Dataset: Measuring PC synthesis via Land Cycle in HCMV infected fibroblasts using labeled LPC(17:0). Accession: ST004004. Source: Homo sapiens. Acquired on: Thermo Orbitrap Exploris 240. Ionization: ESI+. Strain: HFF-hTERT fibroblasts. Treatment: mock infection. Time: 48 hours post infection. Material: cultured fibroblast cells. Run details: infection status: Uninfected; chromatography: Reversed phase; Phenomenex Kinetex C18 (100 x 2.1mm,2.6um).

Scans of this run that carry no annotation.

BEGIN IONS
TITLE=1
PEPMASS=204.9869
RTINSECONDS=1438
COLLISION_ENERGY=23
54.9757 14
59.9403 15
88.9782 21
123.8519 12
171.0376 12
192.9986 14
202.0778 96
204.9870 100
END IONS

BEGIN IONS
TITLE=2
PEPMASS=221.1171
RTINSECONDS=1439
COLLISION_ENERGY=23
54.9916 4
90.9765 28
110.1197 5
144.1163 5
153.1423 4
202.0773 34
221.1172 100
END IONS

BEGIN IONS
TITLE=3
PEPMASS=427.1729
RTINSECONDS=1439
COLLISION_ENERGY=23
137.9982 18
202.0783 95
203.0823 27
357.9915 15
404.7915 17
427.1712 100
END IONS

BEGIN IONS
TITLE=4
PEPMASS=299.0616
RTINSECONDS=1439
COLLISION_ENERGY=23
59.0809 15
185.0886 16
194.8150 17
202.0777 100
225.1279 19
299.0621 39
END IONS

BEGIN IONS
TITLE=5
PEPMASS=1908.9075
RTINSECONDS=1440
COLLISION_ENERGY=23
153.9085 40
198.6818 51
202.0658 83
202.0892 100
204.2841 47
228.9646 95
231.3686 54
237.3493 44
246.7353 45
279.0708 42
349.4086 44
391.2659 59
615.1801 55
679.5329 51
1506.2856 49
END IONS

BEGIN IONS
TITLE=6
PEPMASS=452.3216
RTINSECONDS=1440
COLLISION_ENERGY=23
52.8979 90
119.8587 100
163.8085 99
268.2619 91
408.2867 96
END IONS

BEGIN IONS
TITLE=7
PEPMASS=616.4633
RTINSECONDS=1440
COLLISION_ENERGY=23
74.9181 73
188.9459 100
228.9583 81
326.8763 95
547.8226 92
568.4979 81
603.9066 91
END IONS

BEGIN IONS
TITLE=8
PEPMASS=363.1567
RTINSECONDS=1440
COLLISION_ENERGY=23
75.9626 19
124.8580 15
143.9078 15
188.9178 16
230.9310 18
233.0545 36
292.8110 21
310.7470 17
322.3173 17
363.1568 100
END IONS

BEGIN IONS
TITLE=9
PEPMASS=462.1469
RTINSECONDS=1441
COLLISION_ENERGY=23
105.9211 79
152.9916 97
228.9603 100
328.8740 79
END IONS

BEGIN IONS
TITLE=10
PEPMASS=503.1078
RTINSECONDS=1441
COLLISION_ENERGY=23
92.9555 23
129.0007 28
228.9622 26
281.0508 40
299.0626 100
370.2633 28
415.0363 86
419.3170 25
END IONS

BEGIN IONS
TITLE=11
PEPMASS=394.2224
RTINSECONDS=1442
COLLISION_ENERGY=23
92.0188 29
94.9487 29
122.0419 28
136.9342 30
161.8378 29
192.0741 29
228.9674 100
END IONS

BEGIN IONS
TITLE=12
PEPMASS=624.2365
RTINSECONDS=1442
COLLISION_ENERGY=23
97.8525 87
107.0099 84
350.4013 92
385.1444 97
447.4115 100
617.6944 86
END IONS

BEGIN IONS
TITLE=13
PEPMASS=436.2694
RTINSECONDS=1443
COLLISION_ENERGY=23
51.0052 47
122.0308 46
126.8788 51
202.0893 90
228.9607 100
384.9567 55
392.2563 45
END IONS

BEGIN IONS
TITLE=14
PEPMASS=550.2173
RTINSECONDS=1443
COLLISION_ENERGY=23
63.9766 16
79.0015 16
186.8060 18
202.0892 28
228.9561 40
228.9721 100
290.8752 20
320.8179 18
457.1172 18
END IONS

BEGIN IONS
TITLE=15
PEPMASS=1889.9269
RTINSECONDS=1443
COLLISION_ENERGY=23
157.9715 30
163.2713 27
180.7206 33
182.7926 29
228.9626 100
237.5802 29
379.0014 28
380.5698 29
410.0795 30
670.2505 31
718.1655 39
735.6648 31
1087.9126 34
END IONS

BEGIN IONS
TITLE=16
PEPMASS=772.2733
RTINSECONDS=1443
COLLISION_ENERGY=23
80.9479 100
138.9893 47
162.0209 44
202.0891 83
234.1631 41
279.1697 45
292.9043 47
477.2936 50
485.2892 47
630.4540 48
END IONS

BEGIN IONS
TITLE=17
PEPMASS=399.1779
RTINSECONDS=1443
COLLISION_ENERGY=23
93.9495 2
104.0921 2
111.9060 2
152.9524 2
155.9391 2
216.0137 3
225.8043 2
228.9635 3
394.0977 3
399.1773 100
END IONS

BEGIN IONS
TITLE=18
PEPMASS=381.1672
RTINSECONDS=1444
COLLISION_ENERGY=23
55.9898 6
65.9681 5
202.0894 10
208.9366 6
228.9617 10
381.1672 100
END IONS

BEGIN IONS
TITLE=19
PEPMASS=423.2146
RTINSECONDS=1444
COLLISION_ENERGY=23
76.9583 5
80.8717 6
228.9642 7
359.3232 6
423.2135 100
END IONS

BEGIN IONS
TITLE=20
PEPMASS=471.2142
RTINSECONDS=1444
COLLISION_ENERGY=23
161.0508 16
363.6689 16
459.0870 17
471.2147 100
END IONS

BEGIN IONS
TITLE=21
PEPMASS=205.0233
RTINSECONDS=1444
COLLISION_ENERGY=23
57.8986 7
88.9782 11
198.2138 8
202.0894 13
205.0234 100
END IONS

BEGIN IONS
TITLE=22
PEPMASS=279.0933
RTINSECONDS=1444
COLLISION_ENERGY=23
52.9223 7
137.9743 7
228.9603 9
228.9727 7
249.9660 7
279.0933 100
END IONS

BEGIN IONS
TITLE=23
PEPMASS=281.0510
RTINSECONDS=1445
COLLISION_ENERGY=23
56.0826 49
202.0893 100
281.0527 55
END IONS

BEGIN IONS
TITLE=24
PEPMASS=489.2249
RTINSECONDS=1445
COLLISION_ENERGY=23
114.0783 5
176.8640 5
183.9106 5
202.0893 10
205.9883 6
228.9616 6
246.1068 5
303.1901 5
391.3400 5
400.9850 5
489.2252 100
END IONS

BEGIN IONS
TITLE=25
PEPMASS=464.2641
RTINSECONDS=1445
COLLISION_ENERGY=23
55.0719 23
67.8875 20
114.0419 20
117.0025 20
157.0772 22
190.2306 21
203.0852 100
261.9091 20
355.1541 21
377.7845 23
438.6568 19
END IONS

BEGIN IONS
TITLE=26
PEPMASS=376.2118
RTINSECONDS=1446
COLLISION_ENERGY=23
63.0715 43
77.9226 31
107.0582 33
228.9627 100
303.9149 36
END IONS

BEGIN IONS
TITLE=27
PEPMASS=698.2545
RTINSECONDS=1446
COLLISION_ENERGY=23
80.9481 62
117.0686 54
195.7736 49
221.0850 67
221.8557 55
228.9615 100
272.1403 59
341.2156 61
381.8337 60
565.0709 64
591.6428 51
608.4787 52
END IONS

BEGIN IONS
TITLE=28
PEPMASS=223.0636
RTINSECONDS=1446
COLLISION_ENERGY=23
202.0892 27
223.0637 100
END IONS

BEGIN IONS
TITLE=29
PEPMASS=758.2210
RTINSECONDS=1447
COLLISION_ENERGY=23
80.9480 5
131.1498 6
144.0839 5
149.0451 6
167.0560 8
169.9390 5
187.1962 5
202.0893 9
221.0847 22
225.0426 10
231.8334 5
239.0945 12
281.0503 49
295.1042 8
299.0615 100
341.0184 16
355.0701 38
359.0286 24
371.6770 6
415.0357 41
429.0882 63
503.1070 64
555.0154 5
711.3456 5
725.6159 7
END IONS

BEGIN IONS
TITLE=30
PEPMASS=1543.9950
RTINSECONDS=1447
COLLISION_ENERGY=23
190.1629 50
202.0892 100
229.6032 61
246.4120 53
734.4465 54
994.0325 55
1424.4341 58
END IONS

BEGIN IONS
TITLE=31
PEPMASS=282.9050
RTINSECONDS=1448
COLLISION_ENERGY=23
98.0531 61
131.1480 63
228.9709 100
END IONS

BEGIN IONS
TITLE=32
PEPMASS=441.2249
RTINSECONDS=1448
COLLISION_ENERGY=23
57.0464 3
89.1067 3
202.0893 7
228.9699 8
285.9148 3
289.8017 4
441.2246 100
END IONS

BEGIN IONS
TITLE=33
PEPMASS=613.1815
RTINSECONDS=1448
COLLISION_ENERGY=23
88.9779 26
197.2480 21
199.1876 18
204.9391 21
228.9707 100
356.0684 22
357.0676 32
358.0690 24
578.4575 21
END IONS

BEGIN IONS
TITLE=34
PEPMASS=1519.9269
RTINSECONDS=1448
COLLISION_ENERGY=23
154.2598 53
166.2109 51
202.0893 100
212.6297 52
308.8291 48
350.7192 50
602.5446 55
682.7874 53
END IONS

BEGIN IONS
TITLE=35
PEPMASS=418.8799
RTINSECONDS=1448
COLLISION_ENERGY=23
60.0648 53
124.0127 59
175.8180 56
191.8172 56
202.0893 100
END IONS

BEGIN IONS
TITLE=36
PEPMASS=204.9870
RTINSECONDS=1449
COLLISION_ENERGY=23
68.9633 12
78.0508 11
87.8650 13
88.9783 23
202.0659 25
204.9871 100
END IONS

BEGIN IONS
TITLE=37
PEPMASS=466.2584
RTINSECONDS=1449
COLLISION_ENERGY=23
52.9185 80
53.0259 84
109.0903 100
138.1168 90
412.2323 79
END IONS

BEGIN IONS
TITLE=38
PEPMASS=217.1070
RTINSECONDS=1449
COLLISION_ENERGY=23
80.0644 18
165.2072 17
217.1060 100
END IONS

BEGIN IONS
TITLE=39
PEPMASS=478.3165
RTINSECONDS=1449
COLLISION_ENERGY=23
106.0207 100
114.0996 95
335.7725 93
350.6746 95
354.3104 98
388.9969 91
END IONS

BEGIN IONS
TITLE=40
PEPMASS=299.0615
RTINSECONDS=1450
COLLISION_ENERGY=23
52.7259 70
61.4153 67
137.2006 61
164.5204 64
228.9676 100
END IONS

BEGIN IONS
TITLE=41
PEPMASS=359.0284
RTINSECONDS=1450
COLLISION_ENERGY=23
66.0183 52
107.1295 55
124.0265 58
202.0893 100
END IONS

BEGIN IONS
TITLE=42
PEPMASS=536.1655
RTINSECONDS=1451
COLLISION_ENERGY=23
115.0456 49
195.2308 44
202.0659 100
202.0893 92
203.0707 41
222.8524 55
228.9669 75
281.0511 75
299.0628 66
503.1011 53
END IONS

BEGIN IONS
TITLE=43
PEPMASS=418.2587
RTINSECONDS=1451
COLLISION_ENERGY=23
94.0188 20
131.8713 21
132.9543 22
145.1072 20
202.0894 40
223.1068 20
228.9556 43
228.9710 100
232.9939 20
363.7770 19
END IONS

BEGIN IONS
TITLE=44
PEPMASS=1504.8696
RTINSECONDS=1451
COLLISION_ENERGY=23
161.0634 73
175.8856 84
187.4403 89
219.5610 75
343.2499 73
344.8468 83
346.1341 89
699.4323 77
1060.2274 90
1156.5587 100
END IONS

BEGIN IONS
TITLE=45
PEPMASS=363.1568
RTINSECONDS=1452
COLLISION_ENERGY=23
181.1250 8
228.9613 11
233.0546 12
266.1927 8
363.1569 100
END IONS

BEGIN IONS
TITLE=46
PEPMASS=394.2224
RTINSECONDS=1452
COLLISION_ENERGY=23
50.0620 23
57.8942 21
175.9849 18
202.0778 100
228.9679 31
247.0107 18
260.8313 24
END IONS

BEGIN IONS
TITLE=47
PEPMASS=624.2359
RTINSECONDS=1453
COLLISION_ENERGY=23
193.8056 19
202.0779 100
228.9667 21
405.9883 17
429.7155 17
479.1802 20
553.2372 17
END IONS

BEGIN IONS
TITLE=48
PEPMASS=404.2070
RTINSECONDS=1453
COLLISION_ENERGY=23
99.8945 17
186.8910 17
192.9370 15
194.0502 16
202.0778 100
228.9630 19
361.8029 15
368.7730 16
END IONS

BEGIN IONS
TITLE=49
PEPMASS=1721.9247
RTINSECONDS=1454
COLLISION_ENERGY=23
155.7777 23
202.0781 100
203.0828 28
228.9597 28
349.5007 24
397.5950 22
1298.2500 30
1548.3662 26
END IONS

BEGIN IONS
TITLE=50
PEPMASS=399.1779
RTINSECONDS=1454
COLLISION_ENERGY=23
92.0014 2
120.9773 2
154.1318 3
202.0775 10
399.1778 100
END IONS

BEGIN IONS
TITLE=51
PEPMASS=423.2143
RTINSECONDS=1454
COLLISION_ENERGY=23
76.9692 6
178.7948 6
202.0781 41
228.9650 12
295.3666 6
398.3001 7
405.2318 6
423.2136 100
END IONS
